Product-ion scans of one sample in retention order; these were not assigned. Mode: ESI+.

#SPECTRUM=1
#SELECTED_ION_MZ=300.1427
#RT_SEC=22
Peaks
121.064	999
300.143	547
138.090	225
122.067	158
$$$$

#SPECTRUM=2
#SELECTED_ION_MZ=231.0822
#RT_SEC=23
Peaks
231.082	999
229.154	72
176.976	50
202.063	40
176.043	39
188.040	39
209.000	35
229.073	34
184.106	33
198.070	31
100.970	30
209.047	30
142.037	28
173.052	26
$$$$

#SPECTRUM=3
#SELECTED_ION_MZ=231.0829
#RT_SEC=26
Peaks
231.084	999
229.083	219
213.030	162
142.085	141
160.046	138
98.062	135
143.087	135
185.036	131
146.020	121
185.061	121
175.040	118
166.024	114
133.080	111
186.988	111
$$$$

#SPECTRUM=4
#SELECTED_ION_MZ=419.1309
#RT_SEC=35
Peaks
409.101	999
286.079	868
145.048	631
85.028	372
203.022	353
263.041	271
221.032	241
127.038	238
323.066	223
97.028	154
234.058	152
245.032	148
185.012	143
341.071	142
$$$$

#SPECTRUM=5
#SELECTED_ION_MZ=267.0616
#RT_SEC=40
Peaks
267.065	999
177.055	203
145.028	168
265.155	155
195.186	150
169.050	141
196.024	137
198.960	137
209.155	128
115.038	124
166.005	119
191.094	119
249.006	119
139.042	110
$$$$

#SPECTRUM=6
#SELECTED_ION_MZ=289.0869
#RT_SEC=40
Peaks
289.085	999
200.084	488
287.107	258
229.089	230
267.067	203
203.053	196
244.074	175
189.054	148
127.050	130
204.052	130
141.011	124
274.089	113
201.091	110
245.029	110
$$$$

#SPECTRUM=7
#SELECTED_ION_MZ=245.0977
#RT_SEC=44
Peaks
189.053	999
229.081	782
194.944	619
167.043	456
230.083	369
230.924	348
106.943	315
191.061	315
190.968	282
102.985	250
242.878	250
132.060	239
190.057	239
219.035	217
$$$$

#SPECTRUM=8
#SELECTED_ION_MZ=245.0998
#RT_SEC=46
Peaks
229.085	999
230.091	475
205.033	390
235.921	353
189.047	329
190.061	329
110.974	317
188.076	305
209.029	292
234.946	292
88.018	280
170.961	268
217.940	244
232.008	244
$$$$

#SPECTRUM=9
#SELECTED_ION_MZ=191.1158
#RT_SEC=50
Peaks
160.075	999
191.117	740
148.078	167
159.070	115
132.078	93
179.013	80
152.954	65
84.958	61
178.059	59
174.977	52
171.964	48
121.969	43
$$$$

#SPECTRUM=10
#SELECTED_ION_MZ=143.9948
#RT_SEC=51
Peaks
133.980	999
84.959	888
104.014	539
86.094	460
143.993	412
132.972	381
83.022	333
119.972	317
120.970	174
$$$$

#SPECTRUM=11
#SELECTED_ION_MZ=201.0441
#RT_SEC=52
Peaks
184.964	999
158.954	799
176.972	477
114.978	466
199.052	400
148.079	389
181.218	355
87.044	333
139.040	333
177.983	322
132.102	289
95.083	278
167.049	278
172.025	278
$$$$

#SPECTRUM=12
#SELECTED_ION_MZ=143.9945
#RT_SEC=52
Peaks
84.959	999
143.993	864
92.953	768
142.010	615
120.978	595
125.096	576
100.076	538
121.968	403
127.029	403
142.097	384
$$$$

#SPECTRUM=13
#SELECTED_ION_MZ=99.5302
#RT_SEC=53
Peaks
96.007	999
92.134	371
87.000	271
91.197	157
$$$$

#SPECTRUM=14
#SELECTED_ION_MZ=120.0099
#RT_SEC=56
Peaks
120.011	999
110.021	164
93.070	83
96.994	54
99.002	46
$$$$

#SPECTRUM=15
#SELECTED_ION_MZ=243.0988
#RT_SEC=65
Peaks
243.100	999
189.051	199
232.032	192
232.055	135
178.984	131
174.045	120
215.051	116
85.046	113
182.073	113
155.055	109
170.059	105
85.028	98
190.063	98
192.952	94
$$$$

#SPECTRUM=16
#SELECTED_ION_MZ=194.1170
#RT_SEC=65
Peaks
194.115	999
171.064	130
176.981	62
184.047	62
182.040	55
175.087	54
135.076	52
135.040	50
170.041	42
177.007	42
152.949	37
161.060	35
174.981	33
$$$$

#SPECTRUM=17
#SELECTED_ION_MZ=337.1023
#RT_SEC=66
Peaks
337.100	999
155.033	222
242.040	209
163.153	140
156.081	135
223.026	131
294.917	131
291.903	126
260.911	109
308.936	100
335.061	100
163.000	96
313.929	96
234.953	92
$$$$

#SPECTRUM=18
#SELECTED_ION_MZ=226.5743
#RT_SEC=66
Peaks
184.969	999
202.976	717
175.036	623
213.056	589
201.051	555
187.035	495
214.061	376
147.040	333
98.976	307
225.031	299
177.067	290
184.945	290
146.974	282
161.021	273
$$$$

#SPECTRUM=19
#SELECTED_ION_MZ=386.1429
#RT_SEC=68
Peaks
386.143	999
121.064	389
138.089	107
127.038	40
145.048	35
300.147	33
122.068	25
371.039	23
99.043	21
97.028	20
159.025	16
$$$$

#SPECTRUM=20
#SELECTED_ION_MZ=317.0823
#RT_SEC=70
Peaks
105.032	999
317.080	594
106.037	163
195.063	152
196.067	134
173.134	116
127.037	113
125.065	109
315.109	104
122.023	100
175.036	100
149.062	97
123.049	88
126.103	79
$$$$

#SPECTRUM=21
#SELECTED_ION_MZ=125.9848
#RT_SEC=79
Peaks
84.959	999
102.964	149
125.984	110
80.981	73
109.103	60
116.003	53
$$$$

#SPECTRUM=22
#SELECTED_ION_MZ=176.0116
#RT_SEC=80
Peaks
145.025	999
155.974	791
170.038	666
118.045	646
154.038	624
115.940	583
149.059	562
116.975	458
157.999	437
117.031	416
95.086	396
106.988	396
173.047	333
84.958	229
$$$$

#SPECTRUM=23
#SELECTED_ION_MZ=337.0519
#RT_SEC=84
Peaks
337.050	999
176.068	79
85.019	44
243.071	27
120.082	24
158.057	23
159.059	23
325.077	23
127.043	21
137.062	21
294.905	21
161.003	20
245.084	20
313.213	20
$$$$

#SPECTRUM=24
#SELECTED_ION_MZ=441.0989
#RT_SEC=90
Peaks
441.097	999
397.106	277
439.211	210
177.055	131
279.026	131
349.179	106
356.054	93
297.999	91
396.064	85
408.675	85
111.046	83
273.074	80
417.669	80
415.127	78
$$$$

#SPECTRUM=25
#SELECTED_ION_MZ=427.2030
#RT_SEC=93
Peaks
177.054	999
427.206	621
265.146	520
425.101	314
145.028	269
145.049	163
343.165	153
266.145	127
193.083	78
410.206	74
205.074	72
365.114	70
265.111	65
237.021	64
$$$$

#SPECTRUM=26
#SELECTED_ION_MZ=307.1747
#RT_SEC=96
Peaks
307.172	999
177.053	613
145.026	139
178.058	60
131.128	57
114.101	34
149.059	33
174.965	30
290.145	30
248.126	29
202.105	25
$$$$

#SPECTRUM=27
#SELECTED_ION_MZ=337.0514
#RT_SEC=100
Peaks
337.053	999
217.050	65
153.054	62
215.012	60
195.063	54
145.028	52
335.111	47
261.096	39
105.032	38
238.002	33
330.678	33
125.056	32
133.067	32
261.058	32
$$$$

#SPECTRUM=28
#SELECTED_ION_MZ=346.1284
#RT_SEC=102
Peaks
225.110	999
195.100	672
181.085	327
311.071	176
226.116	120
180.074	86
276.055	86
165.089	77
196.097	77
91.052	74
102.008	74
167.106	72
218.992	67
222.991	67
$$$$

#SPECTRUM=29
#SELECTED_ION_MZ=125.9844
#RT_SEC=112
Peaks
84.959	999
102.969	303
111.996	105
85.967	93
106.990	85
88.936	49
$$$$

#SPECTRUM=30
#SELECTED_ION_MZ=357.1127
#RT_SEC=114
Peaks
357.114	999
179.108	108
287.028	108
287.042	106
289.052	100
197.116	98
355.170	87
219.143	64
137.055	50
243.063	49
245.061	47
271.028	44
294.077	42
133.099	39
$$$$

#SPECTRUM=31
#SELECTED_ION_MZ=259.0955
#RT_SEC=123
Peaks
259.093	999
229.048	311
205.045	156
227.068	125
252.946	114
201.052	67
161.061	65
234.947	65
241.087	65
243.070	64
217.073	57
236.943	57
216.080	56
235.936	55
$$$$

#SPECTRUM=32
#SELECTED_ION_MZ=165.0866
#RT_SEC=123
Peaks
165.088	999
143.996	429
84.958	249
162.007	153
142.987	138
133.980	103
160.984	96
143.968	84
$$$$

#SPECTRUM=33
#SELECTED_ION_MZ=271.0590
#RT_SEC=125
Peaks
120.080	999
271.059	849
206.080	537
166.083	338
238.071	324
240.051	308
202.086	278
222.039	257
264.055	253
220.059	180
249.065	177
172.077	164
256.131	156
146.060	129
$$$$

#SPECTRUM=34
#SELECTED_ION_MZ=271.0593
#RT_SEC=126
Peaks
202.085	999
120.078	839
271.058	634
144.079	470
172.074	360
256.133	360
206.080	325
224.101	275
222.041	205
238.073	195
226.076	180
226.040	175
127.921	170
166.949	165
$$$$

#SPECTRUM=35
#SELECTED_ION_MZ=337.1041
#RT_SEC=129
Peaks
337.106	999
312.922	152
147.024	120
179.071	90
272.063	90
277.179	90
305.090	90
210.899	87
191.019	82
298.093	82
87.009	80
281.047	80
267.001	75
151.110	72
$$$$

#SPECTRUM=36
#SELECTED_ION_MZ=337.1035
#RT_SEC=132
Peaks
337.102	999
281.067	398
272.061	284
296.068	166
158.994	154
305.025	130
170.996	123
192.990	123
207.064	117
266.057	117
288.094	111
242.047	108
329.052	108
177.053	105
$$$$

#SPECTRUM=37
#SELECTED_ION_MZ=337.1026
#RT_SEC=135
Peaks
337.102	999
127.038	643
91.053	414
231.047	290
312.927	210
177.055	157
317.930	157
306.111	154
85.028	135
199.079	135
335.134	133
212.074	122
109.025	117
99.039	114
$$$$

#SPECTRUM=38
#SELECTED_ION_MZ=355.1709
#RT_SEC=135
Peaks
355.172	999
331.095	204
167.070	176
177.049	155
321.108	151
333.671	151
300.871	141
215.027	127
296.897	127
336.144	127
205.990	116
336.102	116
234.022	113
207.127	109
$$$$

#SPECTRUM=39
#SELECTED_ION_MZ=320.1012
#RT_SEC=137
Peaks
320.100	999
249.108	703
269.010	476
131.068	310
281.075	310
158.994	259
189.094	245
231.089	240
250.116	213
239.075	185
251.128	185
292.060	180
117.063	171
98.972	166
$$$$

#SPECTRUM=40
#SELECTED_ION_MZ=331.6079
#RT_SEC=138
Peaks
320.099	999
329.105	397
149.059	225
311.069	212
311.099	107
230.073	103
177.007	100
250.105	96
159.075	90
295.180	85
219.099	83
289.055	81
158.994	79
199.087	78
$$$$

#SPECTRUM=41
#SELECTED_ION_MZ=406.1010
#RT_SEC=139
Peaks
406.100	999
377.059	182
395.060	127
138.066	124
303.082	103
85.026	95
333.072	95
233.023	90
237.027	80
252.047	80
396.067	74
177.008	72
147.062	66
359.044	66
$$$$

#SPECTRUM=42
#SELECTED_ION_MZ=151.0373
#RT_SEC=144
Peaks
151.038	999
128.020	40
123.038	39
146.030	38
82.073	34
132.001	34
81.068	26
141.053	26
134.940	24
95.046	21
$$$$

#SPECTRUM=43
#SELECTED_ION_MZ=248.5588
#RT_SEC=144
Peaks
151.038	999
246.056	611
237.050	457
203.020	254
185.010	142
221.034	115
161.010	100
238.049	88
245.028	77
123.043	71
179.021	67
158.994	65
177.006	63
152.041	60
$$$$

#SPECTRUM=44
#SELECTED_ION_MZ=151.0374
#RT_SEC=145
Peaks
151.038	999
132.003	184
141.055	103
122.019	100
135.100	100
86.996	87
88.013	81
124.087	56
$$$$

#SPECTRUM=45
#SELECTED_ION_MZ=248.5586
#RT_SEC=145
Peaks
151.038	999
237.045	230
246.057	213
143.000	136
237.108	133
221.034	122
179.020	90
155.056	86
203.021	72
161.013	61
193.086	52
219.018	52
226.046	46
227.955	46
$$$$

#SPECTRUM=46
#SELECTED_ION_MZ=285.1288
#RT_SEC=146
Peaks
285.129	999
181.049	171
252.059	117
261.060	112
203.021	90
221.032	38
185.011	37
179.024	35
182.052	29
124.993	25
263.047	24
142.999	22
220.052	17
177.006	16
$$$$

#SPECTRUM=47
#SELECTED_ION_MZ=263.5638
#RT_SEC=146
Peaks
181.048	999
245.137	457
252.054	429
261.061	359
187.096	285
203.020	230
161.009	159
221.030	117
251.068	108
182.052	102
171.060	94
179.022	93
129.053	66
177.005	66
$$$$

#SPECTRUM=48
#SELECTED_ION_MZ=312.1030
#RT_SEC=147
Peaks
312.106	999
167.071	444
177.004	300
151.038	250
129.067	210
240.085	192
149.060	181
177.051	176
195.016	147
98.973	142
231.077	131
215.053	121
243.106	121
110.975	116
$$$$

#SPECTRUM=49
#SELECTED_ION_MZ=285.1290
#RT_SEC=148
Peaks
285.130	999
251.081	166
255.091	104
233.084	85
233.057	80
261.073	76
173.127	71
203.011	56
176.046	50
216.081	46
235.122	46
248.078	46
265.078	46
98.996	45
$$$$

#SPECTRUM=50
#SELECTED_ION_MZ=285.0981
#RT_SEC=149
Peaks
242.080	999
285.095	888
221.077	403
251.086	351
224.070	287
95.083	259
95.046	227
197.063	227
233.070	222
237.026	213
238.080	190
276.092	190
159.079	167
220.173	162
$$$$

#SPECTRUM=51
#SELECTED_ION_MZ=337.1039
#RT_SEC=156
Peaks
337.104	999
177.054	473
313.110	137
294.913	112
251.027	107
321.104	96
173.000	90
175.035	88
218.942	88
181.042	82
176.999	77
262.046	77
244.805	74
136.046	71
$$$$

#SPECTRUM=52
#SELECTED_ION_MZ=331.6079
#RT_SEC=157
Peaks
167.068	999
320.098	822
311.092	595
168.071	401
149.059	273
314.070	256
137.057	171
282.018	157
321.108	151
110.974	137
202.060	134
229.090	134
177.006	131
243.053	120
$$$$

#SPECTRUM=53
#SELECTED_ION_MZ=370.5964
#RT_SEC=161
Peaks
207.064	999
326.074	655
177.057	564
175.035	423
335.076	394
208.057	274
326.045	236
227.030	228
151.051	220
355.118	207
333.074	187
237.022	182
148.052	174
148.983	166
$$$$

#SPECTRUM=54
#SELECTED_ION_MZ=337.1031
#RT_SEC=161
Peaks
337.104	999
177.051	242
182.080	97
163.037	90
172.095	88
281.075	88
107.085	75
335.153	70
269.092	64
158.991	62
234.069	59
300.111	59
326.149	59
130.997	55
$$$$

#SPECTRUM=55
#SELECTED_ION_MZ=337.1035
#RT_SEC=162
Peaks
337.101	999
326.144	225
207.061	143
229.090	110
222.023	100
147.040	95
315.085	85
329.655	76
307.110	72
282.077	69
163.949	67
227.069	59
308.072	59
316.056	58
$$$$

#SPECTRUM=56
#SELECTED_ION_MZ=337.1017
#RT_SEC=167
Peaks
337.103	999
281.074	145
145.030	113
235.053	109
177.053	105
203.018	102
223.036	83
143.003	75
137.060	71
149.136	71
207.059	68
187.030	64
209.094	64
277.086	64
$$$$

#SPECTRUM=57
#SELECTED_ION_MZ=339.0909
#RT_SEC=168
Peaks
337.104	999
177.051	415
179.066	287
333.067	212
137.063	203
296.067	187
119.051	172
321.093	172
133.028	156
162.066	144
290.047	144
272.065	131
229.009	128
320.015	125
$$$$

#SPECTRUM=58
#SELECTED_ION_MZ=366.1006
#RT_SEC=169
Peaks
343.084	999
334.081	564
325.076	373
303.084	365
153.017	313
207.063	217
177.053	159
175.037	135
304.088	131
237.026	98
85.028	79
219.017	78
201.006	68
335.082	61
$$$$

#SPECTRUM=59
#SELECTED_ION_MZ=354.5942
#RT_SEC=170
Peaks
343.088	999
334.079	528
303.087	428
177.054	319
153.017	290
201.053	222
325.075	191
343.049	169
305.074	148
179.034	138
231.068	123
206.072	92
178.077	88
277.081	86
$$$$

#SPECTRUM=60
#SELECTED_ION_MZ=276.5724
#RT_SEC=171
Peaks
207.063	999
256.059	601
175.037	374
265.066	280
222.045	253
147.041	235
221.032	233
161.011	202
203.019	190
179.025	160
213.042	146
263.041	129
143.000	122
177.005	119
$$$$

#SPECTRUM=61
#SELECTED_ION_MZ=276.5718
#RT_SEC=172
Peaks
207.063	999
175.038	898
222.044	711
256.060	701
203.020	667
265.069	478
234.952	393
143.003	342
161.014	298
119.048	264
263.039	227
219.018	207
182.995	193
192.033	193
$$$$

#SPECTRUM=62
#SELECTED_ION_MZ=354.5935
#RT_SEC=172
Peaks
301.070	999
333.079	421
343.083	418
167.067	311
334.077	301
175.043	234
325.093	207
303.084	174
177.057	160
208.065	154
153.021	137
161.011	137
219.016	130
337.090	130
$$$$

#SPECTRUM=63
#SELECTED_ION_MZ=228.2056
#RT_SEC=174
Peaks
183.148	999
228.205	572
213.058	399
175.037	380
156.138	307
211.097	264
81.069	226
157.139	207
185.963	207
159.037	168
214.055	159
184.966	144
109.062	139
173.090	135
$$$$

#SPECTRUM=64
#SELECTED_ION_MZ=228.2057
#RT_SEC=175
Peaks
183.150	999
175.035	260
228.203	241
204.017	152
211.072	138
213.051	121
159.043	119
187.039	104
222.026	99
147.042	83
201.052	78
131.048	76
171.980	68
145.938	61
$$$$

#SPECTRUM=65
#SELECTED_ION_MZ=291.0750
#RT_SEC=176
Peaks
222.024	999
204.017	340
176.022	232
265.081	232
201.053	219
205.059	198
186.006	174
160.026	145
195.070	132
233.071	119
229.080	113
200.039	111
150.067	105
138.061	103
$$$$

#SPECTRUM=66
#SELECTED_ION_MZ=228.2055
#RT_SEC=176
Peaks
183.145	999
228.208	603
222.027	340
213.056	319
175.036	301
171.082	271
156.137	267
204.017	241
209.120	220
131.082	194
173.060	181
208.982	177
187.037	172
131.053	159
$$$$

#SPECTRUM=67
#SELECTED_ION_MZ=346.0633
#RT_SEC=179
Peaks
346.061	999
324.065	767
332.051	611
137.057	287
189.008	232
301.067	228
153.083	223
304.052	215
169.017	207
289.033	194
279.041	190
153.003	177
291.081	177
333.061	173
$$$$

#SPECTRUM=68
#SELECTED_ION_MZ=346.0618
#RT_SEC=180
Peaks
346.063	999
332.055	290
137.065	285
245.118	275
283.057	260
261.033	255
181.044	240
324.064	235
99.043	204
237.032	204
85.027	199
140.987	194
223.140	189
221.010	158
$$$$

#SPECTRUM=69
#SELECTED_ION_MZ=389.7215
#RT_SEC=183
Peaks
389.722	999
375.722	276
376.222	167
340.206	138
354.209	128
310.135	70
207.065	62
341.200	60
145.065	47
237.132	45
174.071	44
221.086	44
387.160	44
381.712	43
$$$$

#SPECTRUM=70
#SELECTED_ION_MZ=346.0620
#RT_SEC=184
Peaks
346.059	999
332.055	249
292.051	204
324.059	204
274.039	147
303.081	147
344.102	147
285.043	136
214.118	128
243.040	128
152.063	124
296.093	121
268.067	117
315.079	109
$$$$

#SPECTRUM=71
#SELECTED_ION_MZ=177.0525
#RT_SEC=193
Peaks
177.055	999
145.024	236
134.034	111
117.030	84
154.996	68
146.028	55
150.990	49
152.977	47
116.986	45
119.049	39
$$$$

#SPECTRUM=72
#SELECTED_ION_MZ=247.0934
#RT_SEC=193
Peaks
229.086	999
247.097	263
230.087	236
211.075	143
218.934	143
191.037	139
201.039	120
185.055	112
219.855	108
142.073	101
203.051	101
170.075	97
184.028	93
214.057	93
$$$$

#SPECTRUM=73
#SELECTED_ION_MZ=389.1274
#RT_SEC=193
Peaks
337.105	999
285.081	455
222.062	298
265.077	231
191.066	216
255.060	190
207.101	185
207.063	154
294.074	144
267.124	141
294.094	136
235.021	126
307.090	123
169.054	121
$$$$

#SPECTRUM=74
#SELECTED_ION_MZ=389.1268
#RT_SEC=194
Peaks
337.105	999
285.078	598
387.145	333
294.079	324
307.089	297
85.027	278
161.011	278
255.070	269
282.066	260
230.057	233
189.003	214
245.031	214
298.174	205
168.054	187
$$$$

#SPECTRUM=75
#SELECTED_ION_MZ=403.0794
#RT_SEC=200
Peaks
317.065	999
403.077	348
335.080	324
302.046	205
352.030	201
147.115	194
318.062	194
355.111	186
303.051	178
372.084	178
176.053	158
316.048	158
341.092	146
374.137	146
$$$$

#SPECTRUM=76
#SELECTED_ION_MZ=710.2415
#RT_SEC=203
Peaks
153.053	999
500.158	763
530.164	695
468.128	442
177.053	398
207.065	351
469.127	348
501.158	331
201.053	290
353.102	290
355.110	240
531.162	230
326.140	196
707.160	169
$$$$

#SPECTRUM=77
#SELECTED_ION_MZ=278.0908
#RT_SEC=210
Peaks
235.072	999
259.094	787
269.085	526
226.069	451
221.035	327
263.041	237
161.010	235
163.049	228
203.021	200
229.049	195
201.054	183
189.126	169
244.070	160
246.083	157
$$$$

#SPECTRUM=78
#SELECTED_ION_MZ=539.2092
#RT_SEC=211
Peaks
539.209	999
453.176	641
454.182	165
435.161	153
498.491	112
281.084	81
507.501	79
536.632	72
197.011	62
207.060	60
537.124	58
209.077	51
395.479	50
178.051	49
$$$$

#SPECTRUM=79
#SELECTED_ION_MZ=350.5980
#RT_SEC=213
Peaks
315.080	999
281.068	435
325.104	261
272.061	211
324.086	182
330.086	140
203.026	134
307.095	90
137.059	87
263.058	86
161.011	85
201.053	82
337.107	73
221.033	69
$$$$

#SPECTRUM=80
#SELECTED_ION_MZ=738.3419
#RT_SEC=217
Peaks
738.342	999
736.364	499
377.659	103
692.326	101
720.337	70
693.336	58
735.327	57
355.149	49
735.831	47
708.337	40
664.346	36
337.111	35
710.356	35
175.034	33
$$$$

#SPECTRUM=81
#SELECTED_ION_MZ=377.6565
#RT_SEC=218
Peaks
377.657	999
362.665	47
353.654	39
355.652	39
349.171	38
363.158	38
341.165	34
368.650	34
178.048	30
309.131	29
355.151	28
359.655	27
350.094	25
282.724	24
$$$$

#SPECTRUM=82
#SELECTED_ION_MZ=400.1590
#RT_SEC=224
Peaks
134.059	999
400.158	604
296.110	373
387.122	300
261.130	219
376.464	219
114.061	167
199.102	163
221.212	163
199.147	159
179.060	154
363.844	146
299.110	141
152.066	137
$$$$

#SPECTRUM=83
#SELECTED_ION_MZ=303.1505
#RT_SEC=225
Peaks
303.153	999
219.024	116
229.053	116
106.073	113
273.011	106
171.105	102
215.092	102
207.107	98
163.018	95
190.958	95
256.103	91
145.099	88
257.227	88
259.091	88
$$$$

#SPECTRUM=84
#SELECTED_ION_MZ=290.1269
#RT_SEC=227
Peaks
290.125	999
130.064	390
273.060	251
233.107	186
288.083	177
275.064	107
233.067	73
274.066	73
161.066	68
243.096	68
170.081	67
258.037	62
171.096	56
131.075	53
$$$$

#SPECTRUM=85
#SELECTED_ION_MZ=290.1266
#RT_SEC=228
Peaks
290.123	999
288.081	282
273.058	232
130.064	197
230.042	188
161.064	153
132.042	136
258.041	127
274.061	103
176.045	70
233.105	68
170.961	65
254.875	63
117.053	57
$$$$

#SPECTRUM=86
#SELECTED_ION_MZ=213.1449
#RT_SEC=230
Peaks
213.146	999
143.992	288
125.988	232
133.977	201
124.973	191
201.078	121
209.068	121
151.011	114
142.983	104
178.975	104
142.935	97
168.043	97
210.083	94
166.987	76
$$$$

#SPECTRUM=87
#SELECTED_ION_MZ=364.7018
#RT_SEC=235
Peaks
86.095	999
354.164	273
332.174	169
242.111	165
327.682	152
345.166	135
165.090	132
180.013	132
221.098	132
163.075	128
306.900	125
282.113	122
260.097	118
308.160	118
$$$$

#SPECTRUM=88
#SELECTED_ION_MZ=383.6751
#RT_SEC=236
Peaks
383.675	999
374.670	124
368.672	50
375.175	28
360.667	23
130.064	20
375.675	18
376.673	15
313.137	15
361.176	15
369.172	13
369.681	12
304.128	12
216.113	11
$$$$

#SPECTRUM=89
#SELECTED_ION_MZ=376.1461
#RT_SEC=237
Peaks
376.146	999
130.063	171
170.062	23
312.119	15
362.150	15
131.068	11
171.062	10
362.656	9
257.033	8
276.100	8
315.077	8
271.092	7
369.150	7
268.118	7
$$$$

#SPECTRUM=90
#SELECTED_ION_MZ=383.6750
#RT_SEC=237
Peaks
383.676	999
374.673	131
375.173	58
368.665	54
360.674	39
369.161	36
298.136	26
130.063	26
323.086	23
223.073	19
356.105	19
361.176	19
252.083	16
369.663	16
$$$$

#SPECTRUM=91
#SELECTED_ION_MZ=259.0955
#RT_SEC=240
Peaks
259.093	999
229.050	212
217.048	96
234.957	69
252.953	69
244.071	66
203.069	46
243.105	43
201.058	40
205.051	39
218.100	39
253.947	38
231.096	37
211.998	32
$$$$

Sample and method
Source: Citrus sinensis
Acquired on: maXis 4G
Preparation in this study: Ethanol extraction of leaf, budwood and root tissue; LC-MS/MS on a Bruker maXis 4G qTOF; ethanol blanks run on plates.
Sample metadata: material: Roots; disease rating: 3; setting: orchard grove; strain: Temple scion; genotype: rootstock Cleopatra Mandarin; extract: ethanol
Study: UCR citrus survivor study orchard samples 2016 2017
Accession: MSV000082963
